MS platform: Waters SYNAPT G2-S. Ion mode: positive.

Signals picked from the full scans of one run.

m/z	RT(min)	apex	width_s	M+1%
259.895	5.05	1.2e2	28	-
366.237	5.05	1.2e2	10	-
336.864	5.05	1.2e2	24	-
225.912	5.05	1.1e2	9	-
189.944	5.05	1.1e2	22	-
327.073	5.07	1.1e3	7	-
329.071	5.07	4.7e2	5	-
236.028	5.07	3.0e2	7	-
369.084	5.07	2.2e2	10	-
280.983	5.07	1.9e2	12	-
276.908	5.07	1.6e2	23	-
238.026	5.07	1.3e2	5	-
149.075	5.07	1.3e2	8	-
195.002	5.07	1.2e2	5	-
192.925	5.07	1.0e2	16	-
393.217	5.07	9.8e1	22	-
280.871	5.08	2.6e2	24	-
137.987	5.08	2.2e2	13	-
298.879	5.08	1.7e2	58	-
273.884	5.08	1.2e2	6	-
264.873	5.08	1.2e2	17	-
191.918	5.08	1.1e2	11	-
250.180	5.08	9.7e1	8	-
344.227	5.10	4.1e2	8	-
371.084	5.10	1.5e2	5	-
144.993	5.10	1.5e2	41	-
132.003	5.10	1.3e2	55	-
321.151	5.10	1.2e2	18	-
128.971	5.10	1.1e2	24	-
327.201	5.12	1.3e3	7	16
365.157	5.12	1.3e3	7	27
171.099	5.12	1.2e3	26	-
372.258	5.12	9.5e2	7	-
177.957	5.12	2.5e2	178	-
276.895	5.12	1.9e2	49	-
239.148	5.12	1.7e2	7	-
195.961	5.12	1.7e2	13	-
414.269	5.12	1.7e2	56	-
391.284	5.12	1.7e2	10	-
177.113	5.12	1.3e2	9	-
183.077	5.12	1.2e2	4	-
171.977	5.12	1.2e2	54	-
156.077	5.12	1.0e2	20	-
283.173	5.12	1.0e2	10	-
275.147	5.13	2.4e2	11	-
158.972	5.13	1.8e2	27	-
133.086	5.13	1.6e2	8	-
259.116	5.13	1.6e2	18	-
165.902	5.13	1.4e2	41	-
245.895	5.13	1.3e2	17	-
141.935	5.13	1.2e2	11	-
232.073	5.13	1.0e2	21	-
409.204	5.15	8.0e2	8	18
233.072	5.15	2.6e2	35	-
193.130	5.15	2.0e2	22	-
206.928	5.15	1.8e2	17	-
430.247	5.15	1.4e2	7	-
231.896	5.15	1.2e2	7	-
282.980	5.15	1.2e2	24	-
237.937	5.15	1.2e2	22	-
363.161	5.18	2.8e2	6	-
432.279	5.18	2.4e2	7	-
425.176	5.18	2.4e2	8	-
232.928	5.18	2.2e2	20	-
142.965	5.18	2.0e2	54	-
423.219	5.18	1.6e2	13	-
385.143	5.18	1.5e2	7	-
144.995	5.18	1.2e2	35	-
328.879	5.18	9.7e1	10	-
218.106	5.20	1.6e2	8	-
206.153	5.20	1.5e2	24	-
160.965	5.20	1.2e2	22	-
295.892	5.20	1.2e2	9	-
216.099	5.20	1.0e2	26	-
254.117	5.21	3.3e2	3	-
190.945	5.21	2.1e2	28	-
218.928	5.21	1.9e2	29	-
288.922	5.21	1.9e2	28	-
209.928	5.21	1.6e2	21	-
176.980	5.21	1.1e2	6	-
269.918	5.23	1.3e2	13	-
119.087	5.23	1.3e2	15	-
375.850	5.23	1.2e2	11	-
207.944	5.23	1.1e2	10	-
262.861	5.23	1.0e2	25	-
172.951	5.25	2.0e2	14	-
210.950	5.25	2.0e2	20	-
257.100	5.26	1.4e2	14	-
150.027	5.26	1.3e2	46	-
213.159	5.26	1.2e2	15	-
108.960	5.26	1.1e2	18	-
303.143	5.26	1.0e2	5	-
246.934	5.26	9.6e1	4	-
362.241	5.28	1.1e3	9	25
277.096	5.28	6.4e2	20	-
340.259	5.28	5.7e2	10	27
212.964	5.28	2.0e2	17	-
132.976	5.28	1.4e2	26	-
299.921	5.28	1.4e2	21	-
180.990	5.28	1.3e2	31	-
